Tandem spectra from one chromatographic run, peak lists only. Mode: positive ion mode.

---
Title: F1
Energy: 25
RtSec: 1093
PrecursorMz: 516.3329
mz_values: [102.129,97.482,310.655,102.134,100.178,75.674,284.883,84.282,181.315]
intensity_values: [100,61,20,20,20,20,19,17,16]

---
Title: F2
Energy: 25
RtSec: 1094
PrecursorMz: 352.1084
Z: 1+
mz_values: [102.128,301.331,119.051,89.889]
intensity_values: [100,4,4,4]

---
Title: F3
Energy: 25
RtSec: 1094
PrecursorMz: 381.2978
mz_values: [381.301,201.239,163.138,174.933]
intensity_values: [100,28,28,24]

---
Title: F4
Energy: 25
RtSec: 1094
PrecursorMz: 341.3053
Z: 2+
mz_values: [97.483,341.307,299.259,303.057,149.134,95.086,134.521,131.808]
intensity_values: [100,88,64,40,36,36,32,29]

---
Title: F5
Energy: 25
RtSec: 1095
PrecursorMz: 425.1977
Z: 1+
mz_values: [88.113,102.128,89.060,85.071]
intensity_values: [100,30,20,14]

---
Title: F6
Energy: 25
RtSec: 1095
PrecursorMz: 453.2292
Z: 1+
mz_values: [102.128]
intensity_values: [100]

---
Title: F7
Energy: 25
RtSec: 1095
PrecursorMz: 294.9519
mz_values: [294.951,277.216,285.931,272.038,133.101,80.909]
intensity_values: [100,30,23,22,20,18]

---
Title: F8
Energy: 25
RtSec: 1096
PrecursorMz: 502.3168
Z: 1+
mz_values: [88.113,97.481,502.319,286.398,121.254,120.557,327.486]
intensity_values: [100,10,7,7,7,6,6]

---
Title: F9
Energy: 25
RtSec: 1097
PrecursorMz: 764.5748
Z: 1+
mz_values: [102.128]
intensity_values: [100]

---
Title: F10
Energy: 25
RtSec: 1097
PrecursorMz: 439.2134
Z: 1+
mz_values: [102.128,88.113,421.834,358.805]
intensity_values: [100,44,6,6]

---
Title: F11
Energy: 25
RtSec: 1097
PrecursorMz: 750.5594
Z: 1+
mz_values: [88.113,695.069,82.002,161.177,224.755,219.954,545.228]
intensity_values: [100,3,3,3,3,3,3]

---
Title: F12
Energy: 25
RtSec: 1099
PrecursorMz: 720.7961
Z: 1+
mz_values: [520.582,356.389,720.786,286.310,310.345,590.662,398.435,268.300,85.102,465.525,640.893,352.392,391.411,184.074,365.912]
intensity_values: [100,15,13,12,8,8,8,7,6,5,5,5,5,5,5]

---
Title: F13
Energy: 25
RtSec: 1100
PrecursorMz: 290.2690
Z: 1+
mz_values: [290.267,242.247,130.025,124.996,90.016]
intensity_values: [100,17,5,4,4]

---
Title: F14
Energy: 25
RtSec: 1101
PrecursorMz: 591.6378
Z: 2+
mz_values: [591.637,97.481,634.659,92.720,196.595,97.338,251.411,209.581,77.367,135.244]
intensity_values: [100,4,3,2,2,2,2,2,2,2]

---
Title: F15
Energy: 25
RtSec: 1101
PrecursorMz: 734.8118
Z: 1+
mz_values: [492.550,734.804,549.687,230.232,184.073,539.336]
intensity_values: [100,16,13,13,13,12]

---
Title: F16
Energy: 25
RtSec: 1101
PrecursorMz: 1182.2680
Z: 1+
mz_values: [1182.269,548.611,580.529,580.621,141.102,330.693,611.081,546.593,857.907,389.700,591.546]
intensity_values: [100,26,17,13,9,8,8,8,8,7,7]

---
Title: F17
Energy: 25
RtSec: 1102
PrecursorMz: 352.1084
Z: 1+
mz_values: [102.128,189.827]
intensity_values: [100,2]

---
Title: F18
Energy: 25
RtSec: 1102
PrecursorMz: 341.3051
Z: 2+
mz_values: [341.307,95.086,97.479,547.202,299.259,312.255,256.294,190.793,99.973]
intensity_values: [100,75,64,50,47,46,40,38,37]

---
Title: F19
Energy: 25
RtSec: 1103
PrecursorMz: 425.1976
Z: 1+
mz_values: [88.113,102.128,91.038,89.947,148.876]
intensity_values: [100,51,37,35,34]

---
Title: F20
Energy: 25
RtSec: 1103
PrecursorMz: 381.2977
mz_values: [381.300,105.873,183.797,124.915]
intensity_values: [100,28,27,24]

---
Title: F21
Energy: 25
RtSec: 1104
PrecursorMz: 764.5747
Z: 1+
mz_values: [102.128]
intensity_values: [100]

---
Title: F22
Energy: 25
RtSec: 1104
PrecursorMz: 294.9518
mz_values: [294.950,277.216,97.481,144.544,75.112]
intensity_values: [100,46,35,24,19]

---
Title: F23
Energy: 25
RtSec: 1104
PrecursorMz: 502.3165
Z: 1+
mz_values: [88.113,97.481,133.247,484.012,249.504,333.881,409.528,158.265,112.487]
intensity_values: [100,23,13,12,12,11,11,11,10]

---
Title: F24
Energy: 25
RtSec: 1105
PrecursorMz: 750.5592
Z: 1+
mz_values: [88.113,481.845,472.369,370.657,140.179,143.858,282.157,148.037]
intensity_values: [100,3,3,3,3,2,2,2]

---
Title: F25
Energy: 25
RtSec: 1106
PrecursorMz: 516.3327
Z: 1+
mz_values: [102.128,211.235,345.375,459.039,154.124,85.897,201.936,324.809,194.202]
intensity_values: [100,21,19,19,19,19,18,18,17]

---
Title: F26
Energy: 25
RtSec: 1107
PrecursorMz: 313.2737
mz_values: [313.273,271.227,95.086,83.086,97.102,81.070,109.102,80.949,255.059,93.022]
intensity_values: [100,93,60,46,45,41,40,37,34,26]

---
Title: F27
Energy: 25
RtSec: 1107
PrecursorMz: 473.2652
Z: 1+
mz_values: [97.485,204.333,97.479,107.134,222.262,380.578,406.636,139.717,107.719,192.688,138.514,168.320,141.511]
intensity_values: [100,97,97,97,88,87,85,84,83,80,79,75,71]

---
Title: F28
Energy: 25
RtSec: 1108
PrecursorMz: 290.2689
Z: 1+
mz_values: [290.267,242.248,122.081,158.841,146.809,214.902,200.145,233.150,101.860,151.939]
intensity_values: [100,16,9,4,3,3,3,3,3,3]

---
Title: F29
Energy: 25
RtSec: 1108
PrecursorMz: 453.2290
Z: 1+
mz_values: [102.128,89.061]
intensity_values: [100,2]

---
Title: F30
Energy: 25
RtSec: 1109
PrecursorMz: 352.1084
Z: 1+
mz_values: [102.128,203.116,131.938]
intensity_values: [100,2,2]

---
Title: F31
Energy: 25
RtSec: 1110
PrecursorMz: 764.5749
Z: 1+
mz_values: [102.128,97.484]
intensity_values: [100,3]

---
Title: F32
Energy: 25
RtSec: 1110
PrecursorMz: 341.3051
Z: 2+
mz_values: [97.481,95.086,341.305,113.352,75.969,80.948]
intensity_values: [100,89,59,30,29,28]

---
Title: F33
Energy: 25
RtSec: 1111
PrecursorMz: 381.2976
mz_values: [381.298,253.879,281.035,209.861,103.892]
intensity_values: [100,26,25,22,22]

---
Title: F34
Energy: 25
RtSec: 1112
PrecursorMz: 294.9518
mz_values: [294.952,277.216,90.977,101.030]
intensity_values: [100,60,40,32]

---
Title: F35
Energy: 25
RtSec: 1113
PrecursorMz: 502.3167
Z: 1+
mz_values: [88.113,118.044,362.311,106.874,91.007]
intensity_values: [100,10,9,8,6]

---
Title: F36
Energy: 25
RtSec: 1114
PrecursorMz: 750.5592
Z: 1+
mz_values: [88.113,124.967,90.895,112.913]
intensity_values: [100,3,3,3]

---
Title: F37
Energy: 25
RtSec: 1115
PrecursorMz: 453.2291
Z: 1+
mz_values: [102.128]
intensity_values: [100]

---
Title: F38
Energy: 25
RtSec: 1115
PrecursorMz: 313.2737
mz_values: [313.273,271.227,95.086,97.102,80.948,85.102,217.195,109.101,123.117]
intensity_values: [100,51,44,33,31,24,21,18,16]

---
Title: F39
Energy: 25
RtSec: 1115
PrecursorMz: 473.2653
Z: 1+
mz_values: [97.480,91.378,329.979]
intensity_values: [100,94,91]

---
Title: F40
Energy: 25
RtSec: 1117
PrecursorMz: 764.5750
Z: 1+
mz_values: [102.128]
intensity_values: [100]

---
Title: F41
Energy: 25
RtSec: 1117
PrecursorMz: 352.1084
mz_values: [102.128,206.262,88.048]
intensity_values: [100,3,3]

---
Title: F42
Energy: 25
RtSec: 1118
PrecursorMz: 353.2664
mz_values: [353.269,103.132,80.949,238.157,132.094]
intensity_values: [100,88,69,47,43]

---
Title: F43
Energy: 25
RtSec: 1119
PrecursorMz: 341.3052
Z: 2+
mz_values: [95.086,341.306,97.484,299.259,237.149,84.850,172.124,97.102,568.502,367.113,203.126,149.720,406.441,95.173,102.924]
intensity_values: [100,85,70,59,48,46,41,40,40,38,38,37,37,33,31]

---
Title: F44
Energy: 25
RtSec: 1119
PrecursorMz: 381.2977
mz_values: [381.301,97.485,97.479,254.658,152.771,191.469,137.378,190.917]
intensity_values: [100,50,45,28,25,25,22,22]

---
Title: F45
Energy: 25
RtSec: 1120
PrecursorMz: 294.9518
mz_values: [294.952,277.218,175.148,122.048,137.060,144.095]
intensity_values: [100,34,24,23,21,18]

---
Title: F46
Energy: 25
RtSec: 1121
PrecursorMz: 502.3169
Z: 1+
mz_values: [88.113,97.482,331.355,203.782,162.312]
intensity_values: [100,16,9,8,7]

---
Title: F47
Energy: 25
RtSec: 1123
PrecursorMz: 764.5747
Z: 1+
mz_values: [102.128]
intensity_values: [100]

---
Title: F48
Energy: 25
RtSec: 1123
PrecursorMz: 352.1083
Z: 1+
mz_values: [102.128,335.292,87.059]
intensity_values: [100,5,3]

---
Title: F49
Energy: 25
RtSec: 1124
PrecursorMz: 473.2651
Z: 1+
mz_values: [420.431,215.948,230.085,217.828,268.815,139.950]
intensity_values: [100,92,90,86,82,80]

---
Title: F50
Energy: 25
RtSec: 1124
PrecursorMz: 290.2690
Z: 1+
mz_values: [290.268,242.247,278.282]
intensity_values: [100,15,3]

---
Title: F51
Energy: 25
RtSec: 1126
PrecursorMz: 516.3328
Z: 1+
mz_values: [102.128,97.482,200.637,103.656,196.487]
intensity_values: [100,35,18,17,17]

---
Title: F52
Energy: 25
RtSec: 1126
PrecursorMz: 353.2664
mz_values: [103.132,353.266,102.128,95.086,80.948,284.813,162.814,218.135]
intensity_values: [100,97,61,43,38,31,30,29]

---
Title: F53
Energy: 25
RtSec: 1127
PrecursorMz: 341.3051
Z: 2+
mz_values: [299.258,95.086,341.305,97.481,109.102,141.091,500.003,172.982,179.115,171.103,244.521,168.960,85.254,87.705]
intensity_values: [100,90,80,67,50,42,40,40,38,37,37,35,34,33]

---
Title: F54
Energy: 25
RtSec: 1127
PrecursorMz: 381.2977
mz_values: [381.299,121.069,127.146,124.017]
intensity_values: [100,23,18,18]

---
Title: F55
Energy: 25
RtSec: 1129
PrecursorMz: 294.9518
mz_values: [294.953,277.215,102.907]
intensity_values: [100,45,21]

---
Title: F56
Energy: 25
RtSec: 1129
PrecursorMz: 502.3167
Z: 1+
mz_values: [88.113,97.483,101.370,284.742,327.110,171.296]
intensity_values: [100,26,11,11,11,10]

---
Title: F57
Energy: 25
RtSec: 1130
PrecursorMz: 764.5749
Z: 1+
mz_values: [102.128]
intensity_values: [100]

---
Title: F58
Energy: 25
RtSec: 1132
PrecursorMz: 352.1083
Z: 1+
mz_values: [102.128]
intensity_values: [100]

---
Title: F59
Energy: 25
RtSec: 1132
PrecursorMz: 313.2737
mz_values: [313.273,95.086,271.226,81.070,137.133,109.101,83.086,114.982]
intensity_values: [100,40,34,28,24,23,18,17]

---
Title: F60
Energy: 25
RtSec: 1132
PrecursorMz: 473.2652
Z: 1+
mz_values: [156.181,421.880,107.893]
intensity_values: [100,99,96]

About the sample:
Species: Homo sapiens
MS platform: Thermo Q Exactive Orbitrap
Run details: a blank or control run
This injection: strain: RCC4; material: renal cancer cells; medium: DMEM with 10% fetal bovine serum; genotype: control shRNA (shNC); extract: methanol-chloroform lipid extraction; method: positive ion mode
Study: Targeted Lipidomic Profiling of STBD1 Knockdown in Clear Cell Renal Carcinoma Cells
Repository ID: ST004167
